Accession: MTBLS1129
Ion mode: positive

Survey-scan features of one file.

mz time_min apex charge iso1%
247.167 8.29 4.9e3 - -
610.576 8.29 4.5e3 - -
568.429 8.30 4.3e3 1 44
166.106 8.30 7.3e3 - -
516.385 8.30 4.1e3 - -
471.335 8.30 3.5e3 - -
236.070 8.32 6.8e3 1 14
494.317 8.34 8.5e3 - -
359.240 8.34 8.2e3 - -
833.590 8.34 3.9e3 - -
229.142 8.34 1.1e4 - -
494.313 8.34 8.2e3 - -
357.137 8.35 8.8e3 - -
766.567 8.35 5.1e3 - -
236.073 8.35 6.9e3 - -
399.248 8.35 3.5e3 - -
341.307 8.37 2.9e4 1 21
425.214 8.37 1.2e4 1 22
744.583 8.37 6.4e3 - -
312.091 8.37 6.3e3 1 22
136.021 8.37 7.1e3 - -
685.434 8.38 1.7e4 1 40
788.614 8.38 1.3e4 - -
633.149 8.38 5.2e3 1 65
284.295 8.38 4.6e3 - -
355.069 8.38 4.2e3 1 32
371.098 8.39 4.2e3 1 36
149.082 8.41 5.8e3 - -
663.451 8.42 2.6e4 - -
229.139 8.42 1.1e4 - -
343.287 8.42 4.2e3 - -
522.597 8.43 1.4e4 1 36
230.141 8.43 3.8e3 - -
820.612 8.43 3.7e3 1 48
708.506 8.44 2.2e4 - -
607.388 8.44 3.6e3 1 46
236.073 8.44 6.8e3 - -
776.585 8.45 5.7e3 - -
709.508 8.46 9.5e3 - -
737.513 8.46 5.3e3 1 58
261.130 8.47 9.3e3 - -
733.556 8.47 7.6e3 - -
693.492 8.48 1.0e4 1 38
166.104 8.48 7.3e3 - -
236.070 8.48 6.8e3 - -
162.102 8.48 4.3e3 - -
688.534 8.48 1.9e4 1 40
693.487 8.48 9.2e3 1 42
118.122 8.48 7.4e3 - -
280.095 8.48 3.9e3 - -
644.508 8.50 2.2e4 1 35
649.463 8.50 1.8e4 1 33
248.055 8.50 4.5e3 - -
332.333 8.51 1.9e4 - -
312.329 8.51 1.2e4 - -
316.934 8.51 1.1e4 - -
366.375 8.51 9.1e3 - -
280.095 8.51 6.2e3 - -
167.990 8.51 4.3e3 - -
427.304 8.51 7.6e3 - -
686.433 8.51 4.0e3 - -
778.527 8.51 3.8e3 - -
628.509 8.51 3.8e3 - -
600.482 8.52 2.5e4 1 33
556.455 8.52 2.1e4 1 33
415.220 8.52 7.1e3 1 38
247.167 8.52 5.3e3 - -
471.330 8.52 4.5e3 - -
517.386 8.52 2.7e4 1 30
473.362 8.52 9.8e3 1 31
512.429 8.52 8.0e3 1 32
584.487 8.52 6.6e3 1 36
540.461 8.52 6.0e3 1 37
437.198 8.52 4.2e3 - -
217.104 8.55 9.9e3 - -
621.439 8.56 4.6e3 1 28
393.238 8.56 4.2e3 - -
705.579 8.57 3.7e3 - -
118.122 8.58 7.4e3 - -
220.026 8.58 6.1e3 - -
150.102 8.58 5.8e3 - -
189.113 8.58 4.2e3 - -
261.133 8.59 8.8e3 - -
832.579 8.59 4.1e3 - -
669.422 8.59 4.0e3 - -
413.474 8.59 2.1e4 1 8
149.023 8.59 1.4e4 - -
429.240 8.59 7.1e3 1 30
167.034 8.59 4.0e3 - -
121.028 8.59 3.6e3 - -
220.023 8.61 5.9e3 - -
165.113 8.62 4.6e3 - -
261.130 8.63 8.8e3 - -
669.414 8.64 4.2e3 - -
489.354 8.64 3.6e3 - -
234.040 8.65 2.2e4 1 15
754.534 8.65 1.0e4 1 45
220.026 8.65 6.3e3 - -
550.628 8.65 8.8e3 - -
481.285 8.66 3.5e3 1 34
459.302 8.66 8.5e3 1 35
248.055 8.66 4.9e3 1 21
403.239 8.66 3.9e3 - -
504.358 8.66 3.7e3 - -
406.266 8.67 3.8e3 - -
734.559 8.70 4.9e3 - -
149.082 8.71 5.8e3 - -
247.167 8.71 3.7e3 - -
229.139 8.72 9.5e3 - -
217.107 8.72 9.0e3 - -
664.467 8.73 4.9e3 - -
788.616 8.73 3.9e3 - -
303.305 8.74 6.2e3 1 27
338.676 8.75 2.4e4 1 21
236.073 8.78 4.7e3 - -
620.442 8.80 6.2e3 - -
357.137 8.81 5.2e3 1 24
312.326 8.83 1.4e4 1 21
248.059 8.86 4.1e3 - -
419.313 8.86 3.9e3 1 30
441.299 8.87 6.1e3 1 25
419.320 8.87 3.8e3 - -
520.510 8.88 2.8e4 1 36
560.500 8.88 1.6e4 1 36
248.055 8.91 4.4e3 - -
110.073 8.94 4.8e3 - -
209.201 9.00 2.4e4 - -
312.328 9.00 1.5e4 - -
280.097 9.00 8.2e3 - -
310.309 9.00 7.9e3 - -
140.997 9.00 7.6e3 - -
316.927 9.00 7.1e3 - -
382.314 9.00 4.9e3 - -
159.027 9.00 3.7e3 - -
220.026 9.01 6.2e3 - -
147.931 9.02 1.9e4 - -
754.532 9.02 4.8e3 - -
248.055 9.02 4.2e3 - -
532.388 9.03 6.5e3 - -
149.931 9.03 1.9e4 - -
220.023 9.05 5.5e3 - -
137.107 9.06 4.2e3 - -
220.026 9.08 5.6e3 - -
733.561 9.09 3.8e3 - -
220.023 9.12 5.3e3 - -
236.070 9.14 3.9e3 - -
236.073 9.14 4.0e3 - -
220.026 9.16 5.4e3 - -
783.570 9.22 4.1e3 - -
248.055 9.25 4.1e3 - -
229.139 9.26 6.1e3 - -
220.023 9.32 5.1e3 - -
808.578 9.34 5.1e3 - -
102.091 9.41 4.4e3 - -
359.237 9.48 3.6e3 - -
236.070 9.49 4.4e3 - -
332.332 9.50 1.8e4 - -
338.344 9.50 1.5e4 1 23
310.313 9.50 9.4e3 - -
140.998 9.50 8.3e3 - -
167.992 9.50 7.3e3 - -
270.048 9.50 4.6e3 - -
359.244 9.51 5.4e3 - -
625.391 9.51 4.3e3 - -
488.358 9.52 4.9e3 - -
236.070 9.54 4.7e3 - -
531.408 9.55 2.5e4 - -
532.404 9.55 9.7e3 1 39
569.380 9.55 4.6e3 1 38
248.055 9.56 3.8e3 - -
229.142 9.57 8.3e3 - -
220.023 9.58 6.0e3 - -
236.073 9.58 4.8e3 - -
123.092 9.65 1.4e4 - -
248.059 9.65 3.6e3 - -
229.139 9.67 8.1e3 - -
220.023 9.67 5.6e3 - -
236.070 9.70 5.4e3 - -
761.592 9.71 4.2e3 - -
429.372 9.73 5.3e3 1 35
229.142 9.74 8.5e3 - -
166.105 9.74 7.6e3 - -
488.358 9.77 4.6e3 - -
761.583 9.81 3.8e3 - -
248.055 9.81 3.7e3 - -
236.070 9.83 4.8e3 - -
413.266 9.86 3.9e3 - -
416.365 9.88 5.6e3 - -
199.191 9.91 3.6e3 - -
220.023 9.93 5.5e3 - -
808.575 9.93 6.2e3 - -
780.544 9.93 4.5e3 - -
357.138 10.00 3.9e3 - -
338.344 10.00 1.5e4 - -
140.999 10.00 1.3e4 - -
310.311 10.00 9.2e3 - -
167.993 10.00 7.7e3 - -
280.096 10.00 7.6e3 - -
382.315 10.00 3.5e3 - -
236.070 10.01 6.0e3 - -
